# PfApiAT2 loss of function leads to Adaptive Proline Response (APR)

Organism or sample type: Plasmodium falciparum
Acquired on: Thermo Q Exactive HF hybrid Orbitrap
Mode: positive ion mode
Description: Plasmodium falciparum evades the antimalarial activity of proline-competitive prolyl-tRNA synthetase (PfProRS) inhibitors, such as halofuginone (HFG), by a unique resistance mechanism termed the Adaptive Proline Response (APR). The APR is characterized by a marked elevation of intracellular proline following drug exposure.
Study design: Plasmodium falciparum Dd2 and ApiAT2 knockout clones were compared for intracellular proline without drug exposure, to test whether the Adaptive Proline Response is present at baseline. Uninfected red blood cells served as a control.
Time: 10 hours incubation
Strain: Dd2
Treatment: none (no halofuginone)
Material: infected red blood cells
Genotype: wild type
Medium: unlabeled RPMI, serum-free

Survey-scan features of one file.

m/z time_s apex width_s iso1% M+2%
186.215 433 3.2e5 2 - -
731.605 433 2.4e6 5 - -
74.099 433 2.8e5 2 - -
186.218 433 6.1e5 7 - -
214.085 433 5.0e5 8 - -
74.098 433 4.2e5 4 - -
214.080 433 3.1e5 35 - -
732.608 434 1.1e6 5 - -
729.589 434 2.6e6 5 47 -
706.589 434 1.3e6 7 22 6
141.958 434 5.2e5 2 - -
122.081 434 4.9e5 16 - -
247.166 434 3.5e5 26 17 -
302.196 434 2.8e5 5 - -
75.100 434 1.4e6 1 - -
182.985 434 4.9e5 2 - -
751.570 434 4.6e5 4 52 -
728.570 434 3.1e5 8 - -
83.060 434 4.8e5 8 - -
118.123 434 4.2e5 3 9 -
163.133 435 1.6e6 12 - -
118.065 435 7.5e5 15 - -
171.149 435 4.2e5 37 - -
124.112 435 2.7e5 4 - -
717.589 436 1.4e6 3 42 11
78.173 436 1.2e6 1 - -
739.571 436 3.1e5 4 - -
636.422 436 9.5e5 4 34 -
741.529 436 3.3e5 2 41 17
658.404 436 3.0e5 5 38 -
141.958 436 4.3e5 1 - -
78.284 436 3.3e5 4 - -
86.096 437 9.6e5 2 - -
78.285 437 7.1e5 2 - -
80.616 437 4.0e5 2 - -
182.985 437 3.6e5 1 - -
726.057 437 4.8e5 5 18 -
343.787 437 3.8e5 4 26 -
78.174 437 1.9e6 3 - -
78.172 437 9.2e5 3 - -
78.285 437 7.9e5 2 - -
184.073 438 2.0e6 5 5 -
343.285 438 9.1e5 4 11 -
677.557 438 2.9e5 3 44 -
80.616 438 6.0e5 3 - -
104.107 438 1.3e6 3 - -
216.922 439 8.3e5 2 - -
80.948 439 3.4e5 2 - -
689.558 439 1.8e6 3 47 11
72.081 439 3.1e5 3 - -
723.540 439 2.0e6 3 52 -
791.527 439 7.0e5 3 44 -
675.542 439 5.4e5 3 40 -
712.543 440 7.0e5 3 34 -
158.957 440 3.8e5 2 - -
711.540 441 1.8e6 3 - -
226.963 441 1.1e6 2 - -
779.527 441 5.8e5 3 46 -
123.092 441 5.6e5 4 - -
247.144 441 8.3e5 4 - -
269.126 441 2.4e6 3 17 -
697.524 442 2.1e6 3 35 10
703.865 442 1.5e6 7 - -
765.510 442 6.5e5 4 - -
568.892 442 6.5e5 7 - -
218.151 442 2.8e5 7 - -
669.370 442 4.0e5 2 - -
736.856 443 2.5e6 7 13 -
185.115 443 2.5e6 9 - -
132.003 443 9.6e5 5 - -
704.867 443 6.9e5 5 - -
737.358 443 6.4e5 7 53 -
232.115 443 4.3e5 3 - -
220.167 443 3.3e5 6 - -
766.514 443 3.1e5 3 - -
771.351 443 8.7e5 5 17 -
70.540 443 6.0e5 7 - -
78.095 443 5.0e5 7 - -
703.364 443 4.7e5 4 - -
93.203 443 4.0e5 5 - -
85.649 443 4.0e5 7 - -
100.757 443 2.8e5 3 - -
668.869 444 1.0e6 7 - -
277.098 444 4.8e5 9 - -
304.058 444 4.5e5 6 - -
430.883 445 3.2e5 5 - -
74.096 445 1.6e6 4 - -
203.223 445 7.0e5 5 - -
226.963 446 1.5e6 2 - -
158.971 446 6.8e5 6 - -
90.980 446 8.7e5 3 - -
226.966 446 7.2e5 7 - -
72.081 446 3.2e5 4 - -
90.974 447 7.3e5 2 - -
158.959 447 6.0e5 4 - -
124.073 447 2.9e5 6 - -
90.979 447 1.3e6 5 - -
90.980 447 5.5e5 2 - -
72.081 448 5.4e5 2 - -
103.131 449 2.5e6 2 - -
130.159 449 2.0e6 2 - -
214.085 449 4.8e5 3 - -
83.060 450 5.2e5 2 - -
305.108 450 3.0e5 3 - -
80.131 450 3.6e5 1 - -
146.165 450 1.3e6 7 - -
283.126 450 6.0e5 3 16 -
261.144 451 9.2e5 3 - -
216.922 451 8.0e5 2 - -
114.128 451 3.2e5 4 - -
104.107 451 6.7e5 4 7 -
126.137 451 1.9e6 1 - -
436.879 451 3.8e5 4 - -
80.948 451 3.2e5 2 - -
186.213 451 2.8e5 5 - -
130.159 451 3.0e6 3 - -
80.131 452 1.7e6 1 - -
277.077 452 5.2e5 3 11 -
390.874 452 5.1e5 4 - -
526.849 452 3.0e5 3 - -
151.084 452 3.0e5 4 - -
354.103 452 2.8e5 3 17 -
299.058 452 2.8e5 2 - -
254.899 452 1.6e6 4 - -
322.886 452 1.4e6 4 - -
310.139 452 5.3e5 3 22 -
332.121 452 4.3e5 3 26 -
458.861 452 3.5e5 3 - -
300.904 452 9.9e5 4 - -
255.095 452 8.6e5 3 12 -
216.985 452 5.7e5 4 - -
313.074 452 2.8e5 4 - -
233.113 453 1.9e6 3 9 -
298.024 453 1.6e6 2 8 -
291.092 453 5.8e5 4 12 -
119.090 453 3.4e5 4 - -
238.966 453 3.3e5 4 - -
306.075 453 1.3e6 2 9 -
728.407 453 6.4e5 1 29 -
660.420 453 6.6e5 2 28 6
195.003 453 5.4e5 4 - -
247.128 453 2.6e6 4 11 -
229.154 453 2.1e6 3 12 -
269.110 453 1.2e6 4 13 4
374.857 453 6.1e5 4 - -
173.021 453 5.5e5 4 - -
98.984 453 3.5e5 8 - -
232.917 454 3.5e6 5 - -
306.870 454 7.8e5 5 - -
102.091 454 5.7e5 10 - -
352.876 454 5.1e5 5 - -
442.845 454 3.2e5 3 - -
284.888 454 2.3e6 5 - -
638.438 454 6.3e5 3 33 11
393.018 454 5.6e5 4 12 -
426.829 454 4.1e5 4 - -
214.100 454 2.8e5 8 - -
137.046 454 1.1e6 5 6 4
404.847 454 7.4e5 5 - -
183.975 455 5.0e5 6 - -
104.071 455 3.5e5 1 - -
214.079 455 3.1e5 11 - -
186.214 455 3.1e5 6 - -
90.977 455 3.0e6 3 - -
382.865 455 2.6e6 5 - -
124.938 455 1.7e6 5 - -
371.036 455 1.5e6 5 13 -
284.331 455 1.5e6 34 21 -
349.054 455 1.4e6 5 12 -
244.896 455 6.8e5 5 - -
230.140 455 4.3e5 9 - -
188.228 455 4.1e5 13 - -
166.117 455 3.5e5 5 - -
508.376 455 3.3e5 4 - -
104.071 456 9.4e5 1 - -
147.076 456 6.7e5 5 8 -
622.782 456 3.1e5 4 - -
124.087 456 7.3e5 5 7 -
502.824 456 6.5e5 4 - -
288.289 456 3.2e5 6 - -
202.216 456 1.5e6 11 - -
150.112 456 6.0e5 4 7 -
80.131 456 2.1e6 1 - -
87.044 457 1.0e6 2 - -
83.060 457 7.4e5 7 7 -
247.166 457 5.7e5 8 - -
132.102 457 4.2e5 12 - -
110.097 457 1.7e6 3 9 -
118.123 457 1.1e6 6 - -
86.060 457 9.4e5 2 - -
90.091 457 3.0e5 13 - -
144.982 457 2.1e6 3 5 46
186.213 457 3.6e5 6 - -
214.080 457 3.0e5 18 - -
594.376 457 3.0e5 5 37 -
189.123 457 9.3e5 4 10 -
110.097 458 1.8e6 3 9 -
102.091 458 5.2e5 7 9 -
186.214 458 3.0e5 9 - -
214.081 458 3.0e5 7 - -
164.128 458 2.8e5 11 - -
214.100 458 2.7e5 5 - -
90.977 458 2.0e6 2 - -
83.060 458 7.6e5 2 - -
186.230 458 3.5e5 11 - -
118.123 458 1.4e6 3 7 -
186.228 458 2.8e5 9 - -
398.839 459 6.4e5 2 - -
278.880 459 1.4e6 2 - -
105.074 459 9.8e5 2 13 -
248.891 459 6.5e5 3 - -
300.862 459 6.3e5 2 - -
494.360 459 4.4e5 3 25 -
182.902 459 3.1e5 3 - -
414.813 459 3.1e5 2 - -
364.064 460 3.1e5 4 - -
522.355 460 1.5e6 3 31 -
130.050 460 1.4e6 1 - -
552.262 460 8.4e5 2 26 40
532.316 460 7.0e5 2 30 -
242.925 460 6.8e5 3 - -
148.034 460 6.5e5 2 - -
316.836 460 5.6e5 2 - -
544.337 460 4.6e5 2 29 -
514.305 460 3.6e5 3 32 37
192.024 460 2.8e5 3 - -
560.311 460 3.4e6 2 34 8
164.008 460 1.0e6 2 - -
294.854 460 9.8e5 2 - -
106.951 460 5.5e5 3 - -
83.060 460 5.3e5 3 - -
160.920 460 3.2e5 2 - -
332.852 460 2.7e5 2 - -
264.865 460 9.3e5 2 - -
644.272 460 5.3e5 2 30 -
179.982 461 2.9e6 2 4 15
258.899 461 1.9e6 2 4 14
518.300 461 1.6e6 3 27 7
198.876 461 1.2e6 2 - -
332.810 461 7.2e5 2 - -
480.344 461 7.0e5 3 - -
310.828 461 6.3e5 3 - -
348.826 461 6.0e5 2 - -
282.837 461 3.8e5 3 - -
331.930 461 3.5e5 2 - -
370.766 461 3.3e5 2 - -
342.860 461 3.3e5 3 - -
280.839 461 1.5e6 2 - -
176.894 461 1.4e6 8 - -
348.784 461 4.2e5 3 - -
432.787 461 3.4e5 2 - -
366.798 461 3.0e5 3 - -
364.800 462 1.1e6 3 - -
123.928 462 5.3e5 2 - -
192.910 462 4.5e5 9 - -
426.821 462 4.1e5 4 - -
532.723 462 2.8e5 3 - -
448.761 462 5.7e5 3 - -
104.107 462 1.5e6 5 7 -
510.783 462 4.1e5 3 - -
466.733 462 2.8e5 3 - -
216.848 462 2.8e5 6 - -
190.912 462 3.3e6 9 3 -
296.813 462 2.0e6 5 - -
442.795 462 1.6e6 5 6 30
358.834 462 1.4e6 6 5 28
382.772 462 6.3e5 4 - -
298.811 462 6.2e5 4 - -
528.755 462 6.0e5 5 - -
464.735 462 5.9e5 3 - -
201.089 462 5.8e5 11 - -
610.718 462 4.6e5 3 - -
402.756 462 3.2e5 3 - -
694.679 462 3.0e5 3 - -
632.657 462 2.9e5 3 - -
458.769 463 3.1e6 3 7 40
542.731 463 2.8e6 3 7 53
380.774 463 1.8e6 4 - -
526.757 463 1.2e6 5 - -
84.044 463 8.0e5 3 - -
210.882 463 4.4e5 5 - -
126.921 463 4.4e5 6 - -
418.730 463 4.3e5 3 - -
548.697 463 4.2e5 4 - -
710.652 463 3.8e5 2 - -
794.613 463 2.9e5 2 - -
546.728 463 2.8e5 3 - -
252.045 463 3.1e6 6 12 9
294.843 463 7.9e5 5 - -
628.690 463 2.9e5 3 - -
374.808 463 1.3e6 4 6 37
626.692 463 5.9e5 2 - -
681.733 463 3.5e5 3 - -
102.055 463 1.8e6 2 - -
372.116 463 3.1e5 3 - -
429.850 464 1.6e6 3 12 33
513.812 464 1.3e6 3 12 56
597.773 464 1.1e6 3 11 53
397.860 464 1.0e6 4 - -
497.838 464 6.9e5 4 - -
765.694 464 3.1e5 2 - -
435.816 464 5.5e5 4 - -
124.929 464 3.1e5 6 - -
652.815 464 3.0e5 3 - -
265.924 464 2.8e5 4 - -
484.893 464 7.3e5 2 15 37
568.854 464 4.8e5 2 - -
583.797 464 3.0e5 4 - -
329.915 464 2.9e6 4 8 21
102.055 464 2.1e6 3 5 -
446.936 464 9.7e5 2 14 35
408.981 464 7.8e5 3 10 19
359.904 464 6.8e5 4 - -
581.799 464 5.8e5 4 - -
519.778 464 3.3e5 4 - -
468.918 464 3.3e5 3 - -
343.930 464 2.9e5 4 - -
207.998 465 3.5e6 4 6 8
84.044 465 1.8e6 3 5 -
413.876 465 8.1e5 4 14 43
313.941 465 4.6e5 5 - -
381.886 465 4.1e5 3 - -
229.980 465 3.9e5 4 - -
430.963 465 3.8e5 2 - -
399.858 465 3.6e5 3 - -
499.836 465 3.2e5 3 - -
562.326 465 5.1e5 3 27 -
558.295 465 3.9e5 3 30 -
419.842 465 2.8e5 4 - -
195.977 466 2.2e6 4 4 12
538.246 466 3.0e5 4 - -
120.066 467 8.7e5 5 - -
112.896 467 4.7e5 7 - -
180.003 467 3.1e5 5 - -
123.055 467 6.3e5 2 - -
253.095 468 4.4e5 3 - -
348.826 468 2.8e5 6 - -
504.285 468 1.4e6 4 28 7
181.961 468 1.2e6 4 4 15
291.050 468 3.0e5 3 - -
466.329 468 8.0e5 4 26 7
106.050 468 6.7e5 4 - -
165.988 469 3.9e5 3 - -
144.982 469 7.9e5 8 6 -
264.865 469 4.2e5 6 - -
102.128 470 1.7e6 1 - -
212.843 470 4.1e5 4 - -
186.213 470 3.1e5 6 - -
158.922 470 1.4e6 10 - -
150.112 470 9.0e5 4 - -
188.068 470 4.3e5 4 - -
146.980 470 4.0e5 7 - -
164.128 470 5.4e5 6 10 -
235.092 470 5.1e5 4 - -
196.868 470 3.7e5 4 - -
186.230 470 3.4e5 16 - -
171.005 470 3.3e5 4 - -
214.100 470 2.8e5 6 - -
161.011 471 2.9e5 4 - -
102.128 471 1.9e6 4 - -
180.904 471 1.5e6 9 - -
510.392 471 9.2e5 3 25 5
548.348 471 8.5e5 4 34 9
293.053 471 7.0e5 4 - -
490.269 471 2.9e5 4 23 -
251.019 471 3.2e5 4 - -
452.313 471 2.8e5 3 36 -
496.339 472 8.9e5 4 27 5
175.108 472 2.1e6 3 8 -
534.296 472 1.2e6 4 30 -
72.081 472 6.1e5 5 - -
242.925 473 4.1e5 9 - -
75.100 473 8.4e5 13 - -
83.060 473 5.1e5 4 - -
124.087 473 7.0e5 5 - -
386.026 474 2.0e6 5 9 -
142.948 474 1.2e6 1 - -
408.008 474 8.2e5 6 17 -
480.344 474 4.5e5 4 30 -
423.982 474 4.2e5 5 - -
186.213 474 3.7e5 5 - -
200.085 474 3.3e5 4 - -
370.052 474 2.1e6 6 - -
518.301 474 5.8e5 4 29 -
118.086 474 4.5e5 14 9 -
102.128 474 2.0e6 3 8 -
142.948 474 1.2e6 1 - -
508.376 474 8.2e5 4 - -
546.332 475 1.3e6 3 26 5
186.213 475 3.6e5 7 - -
191.066 475 5.0e5 4 8 -
294.037 475 8.6e5 4 14 10
165.967 475 5.4e5 3 - -
534.332 476 5.5e5 3 34 10
392.034 476 4.5e5 5 11 -
164.930 476 4.7e5 9 - -
149.993 476 3.9e5 3 - -
419.177 476 3.0e5 5 - -
90.055 476 2.2e6 3 - -
90.091 476 4.9e5 5 - -
